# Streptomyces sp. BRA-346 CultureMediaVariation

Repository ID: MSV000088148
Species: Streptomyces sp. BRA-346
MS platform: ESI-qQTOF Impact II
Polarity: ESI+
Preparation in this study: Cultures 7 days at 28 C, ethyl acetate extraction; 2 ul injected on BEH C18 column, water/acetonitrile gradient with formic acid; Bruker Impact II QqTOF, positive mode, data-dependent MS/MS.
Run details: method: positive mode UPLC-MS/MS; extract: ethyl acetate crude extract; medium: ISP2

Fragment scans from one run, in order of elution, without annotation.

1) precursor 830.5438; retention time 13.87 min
mz,intensity
70.066,16
84.081,4
152.071,4
201.135,5
294.280,54
295.289,7
322.274,100
323.280,12
393.312,27
409.340,3
437.338,89
438.339,12
502.260,2
502.305,3
663.376,3
663.882,3
811.015,7
811.519,6
811.976,2
813.023,7
813.531,3
822.031,39
822.536,38
823.032,17
823.530,3
823.580,2
824.021,5
824.528,7
827.982,2
828.039,4
828.529,4

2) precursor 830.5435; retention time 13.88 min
mz,intensity
70.066,13
152.071,4
201.135,4
294.279,53
295.283,4
322.274,100
323.278,10
393.313,27
394.290,2
394.316,4
409.346,2
437.338,83
438.310,2
438.341,9
502.292,2
663.378,4
663.880,2
811.018,4
811.515,5
813.023,3
813.473,2
813.528,4
822.029,37
822.531,35
823.034,14
823.530,3
824.020,5
824.514,3
825.022,2
825.521,3

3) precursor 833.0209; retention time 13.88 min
mz,intensity
70.066,1
152.071,1
201.136,1
294.280,9
295.284,1
322.274,16
323.277,3
393.312,5
394.323,1
437.338,15
438.342,2
811.016,1
811.529,1
813.020,1
813.523,1
822.033,4
822.482,1
822.534,2
823.034,3
823.539,1
824.015,1
824.519,1
833.022,100

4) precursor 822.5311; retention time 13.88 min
mz,intensity
70.066,5
84.081,3
294.279,29
295.283,4
322.275,56
323.277,4
393.311,15
437.337,100
438.340,20
502.300,2
813.033,2
822.530,7

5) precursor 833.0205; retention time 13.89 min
mz,intensity
70.066,2
84.080,1
152.071,1
201.135,2
294.280,9
295.281,1
322.274,18
323.276,2
393.312,5
394.314,1
437.338,16
438.342,2
502.304,1
614.878,1
663.381,1
810.560,1
810.967,1
811.021,2
811.517,1
813.526,1
822.032,3
822.482,1
822.533,4
822.984,1
823.038,3
823.531,1
824.037,1
824.519,1
833.022,100

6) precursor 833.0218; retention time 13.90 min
mz,intensity
70.065,1
84.081,1
152.071,1
201.135,1
294.279,9
295.278,1
322.274,20
323.278,2
393.312,5
394.312,1
437.337,15
438.340,2
502.298,1
663.380,1
663.881,1
672.871,1
811.019,2
811.518,1
812.011,1
813.027,1
813.522,1
822.033,4
822.531,4
823.032,4
823.534,1
824.015,1
824.515,1
833.021,100

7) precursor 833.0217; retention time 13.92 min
mz,intensity
70.066,2
84.081,6
201.135,2
294.280,10
295.289,1
322.274,32
323.284,5
393.311,3
409.342,1
437.338,12
438.344,3
703.426,1
801.955,1
822.025,3
822.529,3
823.030,3
833.019,100

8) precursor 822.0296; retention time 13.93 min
mz,intensity
70.065,11
71.071,3
84.082,13
98.062,3
152.071,5
156.957,3
281.269,3
294.279,27
295.281,4
308.259,5
322.274,100
323.280,8
393.312,8
437.337,68
438.344,8

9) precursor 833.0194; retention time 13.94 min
mz,intensity
70.065,4
84.081,52
152.071,3
201.138,3
288.923,4
294.278,19
295.281,4
322.274,83
323.277,13
393.313,5
437.339,16
438.349,6
705.229,3
811.007,3
822.047,4
822.595,3
823.037,4
833.021,100

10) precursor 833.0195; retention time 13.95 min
mz,intensity
70.066,4
84.081,55
294.280,25
295.286,3
308.260,2
322.274,100
323.277,16
393.312,4
437.337,12
438.339,3
833.019,69

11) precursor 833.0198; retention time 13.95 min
mz,intensity
70.066,2
84.081,44
85.084,4
294.279,19
295.279,4
322.274,100
323.276,14
437.337,15
833.017,60

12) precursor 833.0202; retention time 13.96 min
mz,intensity
70.065,2
84.081,60
201.135,4
294.280,26
295.285,4
322.274,100
323.276,13
324.280,3
393.310,2
437.338,16
823.041,3
833.021,64

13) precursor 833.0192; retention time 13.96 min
mz,intensity
84.081,53
85.084,3
294.280,13
295.286,4
308.258,4
322.274,100
323.277,8
403.262,2
423.319,3
437.338,11
822.527,2
822.992,3
833.019,47

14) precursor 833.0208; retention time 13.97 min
mz,intensity
84.081,49
294.281,16
295.284,4
322.274,100
323.279,11
393.316,4
437.336,13
438.337,5
833.017,47

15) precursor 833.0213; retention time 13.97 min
mz,intensity
84.081,56
294.279,21
295.290,5
322.274,100
323.276,9
437.339,11
438.347,3
811.502,2
833.018,42

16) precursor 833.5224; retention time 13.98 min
mz,intensity
84.081,78
280.265,4
294.279,28
308.262,5
322.274,100
323.277,16
324.278,4
404.235,4
437.341,5
833.523,25

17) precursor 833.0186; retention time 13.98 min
mz,intensity
84.081,57
290.925,7
294.280,15
295.288,5
322.273,100
323.274,12
437.341,13
833.022,10
